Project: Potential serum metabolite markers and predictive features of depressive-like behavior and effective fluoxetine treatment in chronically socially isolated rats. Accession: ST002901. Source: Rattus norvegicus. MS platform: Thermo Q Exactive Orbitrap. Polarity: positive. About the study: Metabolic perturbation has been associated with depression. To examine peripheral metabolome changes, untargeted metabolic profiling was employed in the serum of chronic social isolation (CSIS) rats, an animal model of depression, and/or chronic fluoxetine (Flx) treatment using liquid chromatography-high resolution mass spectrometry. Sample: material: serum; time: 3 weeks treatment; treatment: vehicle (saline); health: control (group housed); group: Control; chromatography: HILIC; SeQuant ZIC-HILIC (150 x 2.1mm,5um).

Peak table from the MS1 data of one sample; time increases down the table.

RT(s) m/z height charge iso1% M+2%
722 84.0442 1.0e7 1 4 -
722 337.1084 6.8e6 - - -
722 151.0475 2.4e6 - - -
722 101.0708 1.8e6 - - -
725 188.0348 3.2e6 - - -
725 210.0167 2.4e6 1 4 4
728 106.0495 8.9e6 - - -
731 133.0605 2.5e7 1 4 -
731 150.0135 5.4e6 - - -
731 118.0860 4.3e6 - - -
731 177.0243 4.0e6 1 4 -
731 88.0391 2.9e6 - - -
731 100.0755 2.5e6 - - -
735 106.0497 7.2e7 1 3 1
735 212.1001 5.4e6 - - -
735 190.1182 3.5e6 - - -
735 110.0568 3.1e6 - - -
735 116.0704 2.6e6 - - -
735 60.0446 2.3e6 - - -
738 83.0603 6.7e7 - - -
738 81.0447 7.4e6 - - -
738 104.1068 2.1e6 - - -
738 132.1017 2.0e6 - - -
754 104.1068 1.8e6 - - -
758 205.0816 2.7e6 1 7 -
764 176.1027 6.4e7 1 7 1
764 159.0762 4.5e7 1 7 -
764 198.0846 1.7e7 1 6 -
764 116.0704 2.8e6 - - -
768 83.0602 7.7e7 1 5 -
768 122.0809 6.6e6 - - -
768 95.0602 2.8e6 - - -
774 100.0755 2.8e6 - - -
781 276.1183 6.6e6 1 11 -
781 403.2289 1.8e6 1 16 -
784 182.9848 2.4e6 1 5 -
801 255.0639 3.9e6 1 7 -
801 84.0636 2.5e6 - - -
804 81.0447 5.8e6 - - -
804 118.0860 2.3e6 - - -
814 632.8155 3.0e6 2 61 -
814 104.1068 1.7e6 - - -
828 83.0603 5.5e7 - - -
834 245.1854 2.0e6 1 12 -
838 258.1096 1.2e8 1 9 1
838 83.0602 8.7e7 1 5 -
838 280.0913 1.8e7 1 8 1
838 537.1936 6.5e6 1 17 3
838 95.0602 2.4e6 - - -
838 104.1068 2.2e6 1 6 -
838 515.2117 1.9e6 1 18 -
844 100.0755 5.2e6 1 6 -
848 83.0602 6.4e7 - - -
848 74.0963 1.8e6 - - -
851 118.0860 2.0e6 - - -
864 83.0603 4.7e7 1 0 -
871 245.1853 2.1e6 1 12 -
877 81.0447 5.1e6 - - -
881 84.0635 2.9e6 - - -
881 118.0860 1.9e6 - - -
891 83.0602 5.8e7 - - -
894 203.1499 1.3e7 1 8 -
907 84.0635 2.9e6 - - -
907 118.0860 2.0e6 - - -
920 188.1390 2.0e7 1 9 1
924 83.0602 6.5e7 - - -
924 100.0755 3.0e6 - - -
924 95.0602 2.4e6 - - -
924 151.0349 2.4e6 1 5 14
924 118.0860 2.2e6 - - -
947 174.1234 2.9e6 1 7 -
947 189.1342 2.8e6 1 8 -
950 81.0447 5.1e6 - - -
953 170.0920 1.6e7 1 8 -
957 124.0867 3.4e6 1 6 -
964 81.0446 6.1e6 1 5 1
964 118.0860 2.2e6 - - -
964 123.0852 1.9e6 - - -
970 156.0765 1.1e8 1 7 -
970 83.0601 7.8e7 1 5 -
970 110.0710 2.7e7 1 6 -
970 165.0875 2.2e7 - - -
970 118.0789 7.8e6 - - -
970 178.0582 3.1e6 1 11 -
973 95.0602 2.5e6 - - -
973 104.1067 2.3e6 - - -
983 161.1280 2.0e7 1 8 -
983 130.0859 3.6e6 1 6 -
987 175.1432 1.3e7 1 9 -
990 175.1186 2.4e8 1 6 -
990 83.0602 7.2e7 - - -
990 185.1267 1.4e7 - - -
990 349.2294 4.1e6 1 12 4
990 130.0972 3.9e6 1 5 -
990 116.0703 3.5e6 1 5 -
990 176.1159 3.4e6 1 6 -
990 158.0920 3.4e6 1 5 -
990 197.1003 2.3e6 1 6 -
996 100.0754 5.0e6 - - -
996 95.0602 2.0e6 - - -
1000 170.0921 2.4e7 1 8 -
1000 191.1385 3.9e6 1 8 -
1010 84.0805 5.1e6 - - -
1010 100.0755 4.0e6 - - -
1013 147.1124 2.3e8 1 3 -
1013 130.0860 1.1e8 1 7 -
1013 83.0602 7.8e7 1 5 -
1013 148.1156 1.5e7 1 2 -
1013 81.0446 5.3e6 - - -
1013 137.1031 4.0e6 - - -
1013 129.1019 4.0e6 1 7 -
1016 84.0805 1.3e7 1 6 -
1016 155.1265 8.8e6 - - -
1026 246.1806 5.5e6 1 11 -
1033 81.0446 4.5e6 - - -
1036 133.0969 3.0e7 1 5 -
1036 116.0704 1.5e7 1 5 -
1036 70.0651 2.4e6 1 4 -
1039 189.1595 5.4e7 1 10 -
1039 84.0635 2.8e6 - - -
1046 74.0963 2.4e6 - - -
1046 123.0852 2.0e6 - - -
1046 118.0860 1.7e6 - - -
1059 81.0447 5.1e6 - - -
1072 100.0755 3.6e6 - - -
1076 123.0852 2.0e6 - - -
1079 74.0964 2.3e6 - - -
1089 83.0602 5.1e7 - - -
1089 309.1649 3.2e6 1 12 2
1105 123.0853 2.0e6 - - -
1109 81.0447 4.3e6 - - -
1109 100.0755 3.4e6 - - -
1109 74.0963 2.2e6 - - -
1125 100.0755 3.2e6 - - -
1129 104.1068 1.7e6 - - -
1132 74.0963 2.2e6 - - -
1172 95.0602 1.9e6 - - -
1175 100.0755 3.6e6 - - -
1178 74.0964 2.3e6 - - -
1182 123.0852 2.2e6 - - -
1185 83.0602 4.9e7 1 0 -
1185 112.0867 2.7e7 1 0 -
1185 95.0602 3.6e6 - - -
1192 103.1228 2.1e6 1 5 -
1205 74.0963 2.5e6 - - -
1208 167.0125 9.2e6 1 6 1
1208 81.0447 4.3e6 - - -
1208 100.0755 3.6e6 - - -
1208 181.0280 2.4e6 1 6 1
1208 208.0389 2.1e6 1 7 -
1211 74.0963 2.2e6 - - -
1224 81.0446 4.2e6 - - -
1224 100.0755 3.6e6 - - -
1224 74.0963 2.4e6 - - -
1224 104.1068 1.8e6 - - -
1231 83.0602 5.1e7 - - -
1248 81.0447 3.7e6 1 5 -
1254 123.0852 2.3e6 - - -
1258 81.0447 4.1e6 1 5 1
1274 81.0446 4.1e6 - - -
1277 123.0852 2.1e6 - - -
1284 89.1071 2.3e6 1 4 -
1287 83.0602 4.9e7 1 5 -
1287 72.0807 2.6e6 1 5 -
1297 74.0963 2.1e6 - - -
1311 104.1067 1.9e6 - - -
1314 100.0755 3.7e6 - - -
1330 100.0755 8.4e6 - - -
1347 123.0852 2.4e6 - - -
1357 81.0447 3.5e6 - - -
1360 74.0963 2.6e6 1 5 -
1363 238.0987 8.4e6 1 14 32
1363 81.0447 3.8e6 - - -
1373 83.0602 4.8e7 1 5 -
1377 182.9848 6.4e6 1 5 1
1377 154.9899 2.3e6 1 4 -
1380 197.0004 3.8e6 1 5 -
1380 123.0852 2.2e6 1 10 -
1403 83.0602 4.7e7 - - -
1403 123.0852 2.3e6 - - -
1403 104.1068 1.8e6 - - -
1403 95.0602 1.7e6 - - -
1413 100.0755 3.4e6 - - -
1413 123.0852 2.5e6 1 9 -
1423 81.0448 2.9e6 - - -
1430 74.0964 2.1e6 - - -
1446 95.0602 1.7e6 - - -
1450 123.0852 2.2e6 - - -
1453 83.0603 3.8e7 1 0 -
1460 81.0446 4.4e6 - - -
1463 83.0602 5.2e7 - - -
1463 100.0755 3.5e6 - - -
1470 74.0963 2.3e6 - - -
1473 104.1068 1.8e6 - - -
1493 83.0602 5.0e7 - - -
1496 81.0447 4.9e6 - - -
1496 100.0755 4.8e6 - - -
1509 74.0963 2.3e6 - - -
1509 123.0852 2.0e6 - - -
1513 95.0602 2.1e6 - - -
